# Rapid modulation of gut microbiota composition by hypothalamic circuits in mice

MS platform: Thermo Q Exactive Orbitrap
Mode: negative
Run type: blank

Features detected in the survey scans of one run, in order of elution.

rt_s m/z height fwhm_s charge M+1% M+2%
1128 68.9958 5.7e5 42 - - -
1131 126.9372 1.2e6 452 1 3 -
1131 91.0273 3.8e5 26 - - -
1144 91.0044 2.0e8 39 - - -
1144 132.8691 7.9e5 280 - - -
1160 91.0044 1.9e8 13 - - -
1160 170.8342 2.7e5 19 - - -
1167 91.0275 3.9e5 10 - - -
1170 91.0043 2.1e8 58 1 0 -
1170 92.0076 4.7e6 19 - - -
1170 128.9343 8.3e5 74 - - -
1170 87.0094 6.5e5 39 - - -
1170 105.0205 2.9e5 822 - - -
1176 75.0090 4.6e5 103 - - -
1176 90.9813 3.7e5 48 - - -
1183 146.9671 9.7e6 35 - - -
1186 91.0274 3.7e5 71 - - -
1192 91.0014 1.5e6 67 - - -
1192 68.9958 5.9e5 32 - - -
1196 187.8618 2.8e6 164 - - -
1196 189.8589 1.6e6 167 1 4 -
1196 216.8773 7.2e5 141 - - -
1196 162.8402 6.3e5 209 - - -
1196 160.8431 6.2e5 206 - - -
1199 241.8992 9.4e5 135 - - -
1205 61.9883 6.7e6 84 - - -
1212 191.8560 2.7e5 161 - - -
1215 214.8806 2.3e6 158 1 4 -
1215 87.0094 6.4e5 106 - - -
1215 68.9958 5.2e5 32 - - -
1215 90.9811 4.5e5 22 - - -
1215 243.8992 4.0e5 103 - - -
1228 91.0044 2.1e8 35 1 2 -
1234 89.0251 1.6e6 42 - - -
1240 91.0275 3.9e5 29 - - -
1247 91.0282 3.7e5 29 - - -
1250 174.9570 2.2e6 51 - - -
1253 68.9958 5.0e5 22 - - -
1257 242.9436 3.6e5 45 - - -
1257 191.9471 3.5e5 54 - - -
1260 91.0015 1.6e6 64 - - -
1260 91.0281 3.3e5 22 - - -
1273 91.0270 3.4e5 19 - - -
1282 61.9882 6.4e6 13 - - -
1285 92.0076 4.7e6 22 - - -
1285 93.0086 2.1e6 341 - - -
1285 68.9958 5.7e5 32 - - -
1285 91.0282 3.3e5 22 - - -
1289 89.0251 1.7e6 45 - - -
1289 91.0016 1.4e6 64 - - -
1298 91.0044 2.0e8 38 - - -
1298 89.0251 1.8e6 26 - - -
1301 90.9809 3.9e5 58 - - -
1305 91.0016 1.6e6 38 - - -
1305 68.9958 6.1e5 22 - - -
1308 92.9755 5.2e5 863 - - -
1311 90.9802 2.9e5 19 - - -
1324 91.0044 2.0e8 19 - - -
1324 126.9372 1.3e6 267 - - -
1327 146.9672 1.0e7 144 - - -
1327 68.9958 5.5e5 35 - - -
1327 75.0090 5.0e5 103 - - -
1343 146.9671 1.0e7 13 - - -
1343 61.9883 6.8e6 71 - - -
1343 92.0076 4.8e6 13 - - -
1346 91.0013 1.4e6 32 - - -
1353 146.9672 9.9e6 58 - - -
1353 90.9813 3.6e5 22 - - -
1356 214.8806 1.9e6 141 - - -
1356 91.0283 3.4e5 13 - - -
1359 89.0251 1.8e6 58 - - -
1359 216.8773 6.1e5 141 - - -
1366 68.9958 5.0e5 26 - - -
1369 91.0044 2.0e8 45 1 2 -
1369 128.9343 8.8e5 215 - - -
1372 87.0094 7.1e5 61 - - -
1372 68.9955 4.4e5 19 - - -
1372 90.9805 3.2e5 29 - - -
1378 91.0274 3.8e5 55 - - -
1382 92.0077 4.7e6 55 - - -
1382 93.0086 2.0e6 32 - - -
1388 119.9482 5.5e5 412 - - -
1391 68.9958 5.4e5 16 - - -
1398 89.0251 1.8e6 58 1 4 20
1404 68.9958 5.3e5 22 - - -
1408 61.9883 7.0e6 16 - - -
1408 93.0086 2.0e6 154 - - -
1414 260.9160 2.7e5 74 - - -
1424 243.8994 3.5e6 119 - - -
1424 245.8948 1.3e6 119 - - -
1424 226.9097 6.3e5 48 - - -
1424 194.9250 5.4e5 48 - - -
1424 146.9246 4.9e5 45 - - -
1424 216.8814 3.8e5 45 - - -
1427 192.9295 1.4e6 48 - - -
1427 228.9050 2.8e5 45 - - -
1427 209.9197 2.8e5 55 - - -
1433 91.0287 2.7e5 16 - - -
1440 90.9807 4.1e5 23 - - -
1446 91.0044 2.0e8 58 1 2 -
1449 61.9883 6.9e6 55 - - -
1449 87.0094 6.6e5 225 - - -
1452 89.0251 1.8e6 26 - - -
1465 91.0273 3.8e5 26 - - -
1472 90.9803 3.1e5 23 - - -
1475 91.0044 2.0e8 51 - - -
1475 146.9672 9.8e6 58 - - -
1475 89.0251 1.5e6 19 1 4 -
1475 132.8691 7.3e5 106 - - -
1488 89.0251 1.5e6 13 1 5 21
1501 92.0076 4.7e6 26 - - -
1501 89.0251 1.6e6 16 - - -
1501 68.9958 5.9e5 90 - - -
1501 75.0090 4.7e5 151 - - -
1510 91.0015 1.5e6 42 - - -
1510 91.0276 3.9e5 29 - - -
1514 89.0251 1.5e6 22 - - -
1517 146.9672 1.0e7 29 - - -
1517 90.9805 3.5e5 42 - - -
1523 90.9815 3.4e5 19 - - -
1533 91.0043 1.9e8 26 1 2 -
1536 146.9671 1.1e7 32 - - -
1536 89.0251 1.5e6 26 - - -
1542 75.0090 4.7e5 22 - - -
1552 91.0283 2.9e5 13 - - -
1555 89.0251 1.4e6 16 - - -
1555 68.9958 6.4e5 25 - - -
1555 91.0276 3.8e5 38 - - -
1558 91.0044 1.9e8 26 1 0 1
1558 140.9873 4.2e5 61 - - -
1574 61.9883 9.2e6 77 - - -
1574 89.0251 1.5e6 29 - - -
1574 68.9958 6.8e5 19 - - -
1574 75.0090 4.7e5 64 - - -
1577 160.8431 1.4e6 77 - - -
1581 91.0015 1.5e6 67 - - -
1584 90.9808 3.6e5 54 - - -
1587 75.0090 4.1e5 61 - - -
1590 91.0044 1.9e8 35 - - -
1600 61.9883 8.8e6 23 - - -
1600 91.0278 3.6e5 51 - - -
1606 68.9958 7.4e5 38 - - -
1606 90.9816 3.5e5 45 - - -
1610 140.9873 2.8e5 171 - - -
1613 91.0043 1.9e8 58 - - -
1616 89.0251 1.2e6 129 - - -
1619 146.9671 1.1e7 138 1 0 -
1619 93.0087 1.7e6 26 1 3 -
1629 61.9884 9.6e6 19 - - -
1635 159.8797 7.8e5 241 - - -
1638 68.9958 8.7e5 26 - - -
1645 208.9351 4.4e5 180 - - -
1648 191.8559 9.1e5 248 - - -
1648 132.8691 7.6e5 173 - - -
1648 91.0281 3.1e5 22 - - -
1651 61.9883 1.1e7 42 - - -
1654 91.0274 3.0e5 35 - - -
1654 159.9730 2.6e5 479 - - -
1658 239.9038 3.2e5 145 - - -
1661 240.9023 4.6e5 209 - - -
1664 235.9538 1.5e6 196 - - -
1664 129.9770 1.3e6 152 - - -
1664 190.9293 9.5e5 357 - - -
1664 68.9958 9.1e5 13 - - -
1664 90.9810 3.2e5 71 - - -
1664 213.8842 3.1e5 171 - - -
1664 182.9827 2.9e5 51 - - -
1667 214.8807 1.1e7 228 1 3 31
1667 207.9191 5.0e5 155 - - -
1671 241.8992 4.9e6 209 - - -
1671 212.8853 6.9e5 222 - - -
1671 186.8983 6.1e5 215 - - -
1671 122.8955 4.6e5 157 - - -
1674 224.9091 4.7e5 174 - - -
1674 168.8880 4.6e5 212 - - -
1674 146.9398 3.6e5 286 - - -
1674 172.9587 2.9e5 164 - - -
1677 91.0278 3.1e5 19 - - -
1680 182.9817 3.3e5 84 - - -
1683 68.9958 9.3e5 29 - - -
1693 91.0016 1.2e6 58 - - -
1693 182.9819 5.7e5 155 - - -
1693 161.8768 4.5e5 241 - - -
1699 91.0044 1.5e8 36 1 2 -
1703 68.9958 9.2e5 19 - - -
1709 91.0276 2.7e5 26 - - -
1712 316.9211 3.1e5 184 - - -
1716 146.9671 1.1e7 74 - - -
1716 197.8904 3.8e5 203 - - -
1716 182.9980 2.8e5 74 - - -
1719 116.9298 6.4e5 148 - - -
1729 132.9930 6.4e5 171 - - -
1732 119.9482 1.8e6 148 - - -
1732 86.0001 1.0e6 106 - - -
1732 90.9813 2.5e5 65 - - -
1735 91.0043 1.3e8 23 1 2 -
1735 61.9883 1.2e7 26 - - -
1738 68.9958 1.1e6 32 - - -
1745 86.0001 9.7e5 23 - - -
1755 141.8691 3.5e5 209 - - -
1761 86.0001 1.0e6 19 - - -
1761 91.0015 7.8e5 84 - - -
1764 83.0255 3.8e5 1030 - - -
1767 61.9882 1.1e7 26 - - -
1767 315.8333 2.5e5 132 - - -
1771 91.0044 1.1e8 71 1 0 -
1774 149.9956 4.7e6 135 - - -
1780 61.9883 1.1e7 35 - - -
1787 182.9979 3.5e5 39 - - -
1790 86.0001 1.2e6 29 - - -
1790 121.9453 7.4e5 158 - - -
1790 84.9912 2.8e5 267 - - -
1793 80.9752 5.9e5 110 - - -
1793 182.9828 4.7e5 52 - - -
1806 61.9884 8.9e6 19 - - -
1816 66.0097 4.1e5 142 - - -
1819 149.9956 5.5e6 97 - - -
1819 160.8431 3.0e6 262 - - -
1819 86.0001 1.3e6 39 - - -
1819 68.9958 1.3e6 16 - - -
1832 132.9930 7.4e5 107 - - -
1832 125.9301 3.8e5 104 - - -
1839 86.0001 1.4e6 42 - - -
1842 135.9221 3.7e5 158 - - -
1855 91.0014 6.3e5 55 - - -
1858 61.9883 9.6e6 19 - - -
1858 121.9453 7.7e5 39 - - -
1864 182.9977 3.3e5 113 - - -
1871 124.9852 4.5e5 191 - - -
1871 66.0097 4.1e5 26 - - -
1874 146.9671 9.5e6 42 - - -
1874 68.9958 1.2e6 84 - - -
1877 86.0001 1.3e6 16 - - -
1877 182.9827 4.4e5 36 - - -
1887 86.0001 1.3e6 29 - - -
1887 80.9752 6.1e5 65 - - -
1890 132.9930 7.2e5 42 - - -
1893 132.8691 7.8e5 48 - - -
1900 80.9753 6.3e5 26 - - -
1903 91.0044 8.3e7 45 1 0 -
1906 146.9672 9.5e6 32 1 0 -
1919 66.0097 4.2e5 26 - - -
1923 68.9958 1.2e6 23 - - -
1926 132.8691 8.7e5 26 - - -
1929 146.9672 9.7e6 36 - - -
1929 86.0001 1.4e6 52 - - -
1929 66.0097 4.4e5 16 - - -
1945 91.0044 8.6e7 26 1 0 -
1945 68.9958 1.2e6 19 - - -
1958 68.9958 1.2e6 13 - - -
1961 91.0043 8.3e7 23 - - -
1961 125.9301 4.1e5 129 - - -
1965 86.0001 1.4e6 16 - - -
